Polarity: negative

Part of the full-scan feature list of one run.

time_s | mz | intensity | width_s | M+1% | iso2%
802 | 183.017 | 1.3e1 | 4 | - | -
803 | 174.826 | 1.8e1 | 6 | - | -
803 | 218.838 | 4.1e0 | 4 | - | -
804 | 197.809 | 1.7e1 | 7 | - | -
804 | 265.143 | 9.9e0 | 5 | - | -
804 | 118.988 | 5.1e0 | 5 | - | -
804 | 114.932 | 1.5e1 | 7 | - | -
805 | 309.172 | 1.0e1 | 3 | - | -
805 | 405.264 | 2.8e1 | 5 | - | -
805 | 153.868 | 6.1e0 | 5 | - | -
806 | 300.861 | 8.1e0 | 6 | - | -
806 | 101.947 | 6.1e0 | 4 | - | -
806 | 145.928 | 4.1e0 | 4 | - | -
806 | 102.945 | 1.4e1 | 3 | - | -
806 | 161.867 | 1.3e1 | 5 | - | -
807 | 160.835 | 1.3e1 | 7 | - | -
807 | 293.174 | 1.1e1 | 3 | - | -
807 | 134.894 | 3.8e1 | 28 | - | -
807 | 113.928 | 9.1e0 | 8 | - | -
807 | 406.279 | 7.1e0 | 6 | - | -
807 | 425.265 | 3.0e0 | 4 | - | -
808 | 205.835 | 8.1e0 | 4 | - | -
808 | 127.868 | 5.7e0 | 5 | - | -
809 | 125.876 | 1.6e1 | 10 | - | -
809 | 145.934 | 5.1e0 | 5 | - | -
810 | 134.891 | 3.1e1 | 3 | - | -
810 | 195.803 | 1.4e1 | 6 | - | -
810 | 197.806 | 2.0e1 | 3 | - | -
810 | 272.782 | 6.1e0 | 6 | - | -
811 | 114.933 | 1.3e1 | 3 | - | -
811 | 144.916 | 1.3e1 | 3 | - | -
811 | 199.807 | 1.0e1 | 3 | - | -
811 | 210.829 | 7.8e0 | 4 | - | -
811 | 311.168 | 2.1e1 | 4 | - | -
811 | 312.180 | 4.1e0 | 3 | - | -
811 | 420.788 | 3.0e0 | 3 | - | -
812 | 405.267 | 3.1e1 | 20 | - | -
812 | 180.862 | 9.3e0 | 5 | - | -
812 | 265.146 | 7.1e0 | 5 | - | -
812 | 112.983 | 1.1e1 | 3 | - | -
813 | 168.837 | 2.8e1 | 27 | - | -
813 | 159.874 | 1.1e1 | 5 | - | -
813 | 113.922 | 7.1e0 | 5 | - | -
813 | 102.948 | 1.3e1 | 5 | - | -
813 | 144.924 | 8.6e0 | 4 | - | -
814 | 118.926 | 1.3e1 | 5 | - | -
814 | 293.174 | 1.1e1 | 6 | - | -
815 | 208.820 | 1.3e1 | 4 | - | -
815 | 125.870 | 7.1e0 | 4 | - | -
815 | 210.821 | 6.1e0 | 7 | - | -
815 | 164.833 | 4.1e0 | 4 | - | -
815 | 137.007 | 2.8e1 | 15 | - | -
815 | 136.890 | 2.4e1 | 10 | - | -
815 | 125.931 | 1.3e1 | 3 | - | -
816 | 199.855 | 2.4e1 | 3 | - | -
816 | 216.850 | 1.3e1 | 5 | - | -
816 | 112.987 | 7.1e0 | 7 | - | -
816 | 518.960 | 7.1e0 | 4 | - | -
816 | 172.835 | 2.6e1 | 14 | - | -
817 | 135.896 | 1.1e1 | 4 | - | -
817 | 161.857 | 1.1e1 | 7 | - | -
817 | 174.831 | 1.2e1 | 6 | - | -
818 | 125.927 | 1.6e1 | 5 | - | -
818 | 103.920 | 7.1e0 | 3 | - | -
819 | 199.850 | 2.6e1 | 7 | - | -
819 | 129.935 | 6.1e0 | 3 | - | -
819 | 183.018 | 6.1e0 | 5 | - | -
819 | 120.903 | 6.1e0 | 3 | - | -
820 | 101.930 | 1.4e1 | 7 | - | -
820 | 174.825 | 1.3e1 | 4 | - | -
820 | 113.932 | 1.2e1 | 7 | - | -
820 | 637.149 | 9.1e0 | 4 | - | -
820 | 135.896 | 9.1e0 | 2 | - | -
820 | 134.895 | 4.1e1 | 14 | - | -
820 | 114.933 | 1.9e1 | 5 | - | -
821 | 170.832 | 4.2e1 | 15 | - | -
821 | 341.715 | 5.1e0 | 4 | - | -
822 | 197.802 | 2.1e1 | 4 | - | -
822 | 142.934 | 3.0e0 | 3 | - | -
824 | 486.279 | 1.6e1 | 10 | - | -
824 | 781.459 | 5.1e0 | 4 | - | -
824 | 174.860 | 1.3e1 | 3 | - | -
824 | 123.900 | 1.2e1 | 3 | - | -
825 | 168.834 | 2.5e1 | 8 | - | -
825 | 118.922 | 1.4e1 | 4 | - | -
825 | 172.829 | 2.7e1 | 12 | - | -
825 | 161.863 | 1.1e1 | 7 | - | -
825 | 1162.160 | 5.1e0 | 6 | - | -
826 | 162.837 | 1.3e1 | 6 | - | -
826 | 162.981 | 1.0e1 | 9 | - | -
827 | 311.176 | 1.4e1 | 6 | - | -
827 | 128.928 | 7.1e0 | 7 | - | -
828 | 201.851 | 1.0e1 | 3 | - | -
828 | 118.897 | 9.8e0 | 9 | - | -
828 | 102.930 | 8.1e0 | 3 | - | -
828 | 160.909 | 5.1e0 | 6 | - | -
828 | 200.860 | 1.2e1 | 3 | - | -
828 | 102.951 | 9.1e0 | 3 | - | -
828 | 159.864 | 8.1e0 | 4 | - | -
828 | 183.859 | 6.1e0 | 3 | - | -
